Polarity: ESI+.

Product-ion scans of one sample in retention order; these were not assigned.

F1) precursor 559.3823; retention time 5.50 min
m/z intensità
135.1174 45
139.1179 24
171.1148 38
189.1173 41
245.1349 57
291.1633 30
325.2707 25
355.2229 24
401.2254 32
448.2382 23
497.7750 23
539.3495 35
540.3597 24
543.3345 28
545.3387 28
556.3560 74
556.8024 29
556.8584 25
557.3050 108
557.3627 260
557.6757 24
559.3814 999

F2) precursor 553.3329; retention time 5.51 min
m/z intensità
158.1003 69
175.0933 100
205.1197 69
227.1339 116
233.1053 90
239.1512 76
291.1966 76
295.2270 67
319.2182 94
325.2736 157
343.2896 71
395.3369 67
416.2258 69
473.7164 98
515.3408 101
535.3367 78
539.2352 67
550.3007 89
550.7988 72
551.3149 295
551.3474 333
553.3336 999

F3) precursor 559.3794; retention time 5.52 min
m/z intensità
135.1202 30
139.0742 30
155.1057 37
213.1200 35
227.1233 27
245.1361 68
249.1784 28
261.1319 27
277.2119 32
279.2335 32
299.1505 27
355.2024 27
371.2464 40
417.3234 29
429.2465 48
461.2906 45
541.3389 48
542.3489 29
556.3516 60
557.2786 79
557.3607 301
559.3810 999

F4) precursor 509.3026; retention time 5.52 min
m/z intensità
85.1025 96
111.0618 108
121.0801 96
157.0876 140
167.0771 114
175.1464 120
211.2063 137
225.1038 96
235.1568 96
263.2355 202
293.2103 111
318.2034 105
323.2560 99
325.2783 102
406.1952 111
409.2919 108
450.2794 99
453.3272 111
493.3314 111
506.3493 149
507.2983 240
509.3060 999

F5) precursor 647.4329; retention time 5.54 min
m/z intensità
81.0724 77
89.0612 112
125.0953 81
134.1079 81
153.0902 67
175.0820 71
177.1096 88
213.1193 86
234.1225 97
259.1776 109
315.2256 69
319.1875 77
321.2495 82
505.2668 79
523.2861 71
643.8589 81
644.3759 186
644.9007 94
645.3686 364
645.4140 469
645.8859 88
647.4296 999

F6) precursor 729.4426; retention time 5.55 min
m/z intensità
79.0515 138
97.1112 138
157.0845 145
213.1086 145
215.1248 152
245.1390 165
327.2369 138
383.2165 152
401.2169 413
428.7236 169
508.0015 214
519.2692 190
555.3118 196
693.4017 183
702.9186 162
725.4368 162
726.3575 158
726.3971 313
726.9181 176
727.4232 572
727.9156 214
729.4373 999

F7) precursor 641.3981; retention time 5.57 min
m/z intensità
139.0732 460
183.1130 436
199.1299 761
227.1255 761
325.2695 420
379.2639 389
437.2164 357
455.2656 603
459.3337 500
469.2488 531
478.3717 349
539.2743 341
603.3453 420
603.4117 405
622.4142 468
623.3502 468
625.3566 436
637.8538 500
638.3699 896
639.3564 999
639.4069 927
639.8565 420

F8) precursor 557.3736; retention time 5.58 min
m/z intensità
87.0445 198
95.0873 144
109.0659 216
145.0136 177
155.1107 148
202.0936 133
249.1542 130
271.1879 130
309.2945 130
321.2429 141
341.2451 151
347.1815 148
353.2082 148
377.2372 137
459.2256 133
530.9304 133
554.3366 382
554.3752 227
554.4279 130
554.5559 141
555.3499 999
555.8380 133

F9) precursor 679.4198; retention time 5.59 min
m/z intensità
133.0897 42
184.0735 142
185.1180 41
199.1319 66
223.1330 40
293.2156 47
491.3105 81
492.3175 47
493.3077 41
621.3683 44
643.3741 84
658.4225 40
665.3762 50
672.3780 55
675.8849 50
676.3604 91
676.4297 40
676.8907 77
677.2754 41
677.3804 346
677.8994 79
679.4107 999

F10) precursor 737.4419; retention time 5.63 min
m/z intensità
107.0867 145
149.1270 123
163.1100 129
184.0689 132
199.1260 99
290.1799 135
323.2578 107
339.2127 143
353.2089 104
374.3307 99
495.2719 96
548.2952 115
686.4003 107
718.9728 99
719.1002 107
721.4894 115
734.4268 225
734.9290 203
735.4198 412
735.4796 472
735.9277 135
737.4454 999

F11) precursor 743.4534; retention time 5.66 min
m/z intensità
125.0954 204
133.0822 237
171.1026 303
189.1141 200
190.1281 222
215.1346 368
228.1292 273
293.2092 408
323.2541 208
397.2256 339
415.2322 576
437.2505 642
607.3591 241
689.4174 237
707.4356 532
725.4248 361
739.4315 321
739.9211 314
740.4279 405
740.9107 233
741.4467 999
741.9346 317

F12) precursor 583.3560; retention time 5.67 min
m/z intensità
81.0680 188
123.1175 146
137.0975 123
137.1301 156
189.1105 172
191.1829 130
199.1339 175
245.1361 143
259.1478 182
270.6996 140
281.2482 146
283.1451 126
307.2640 282
566.3436 140
569.3950 126
580.2925 143
580.3399 409
580.8476 214
581.3513 765
581.7853 130
581.8413 156
583.3543 999
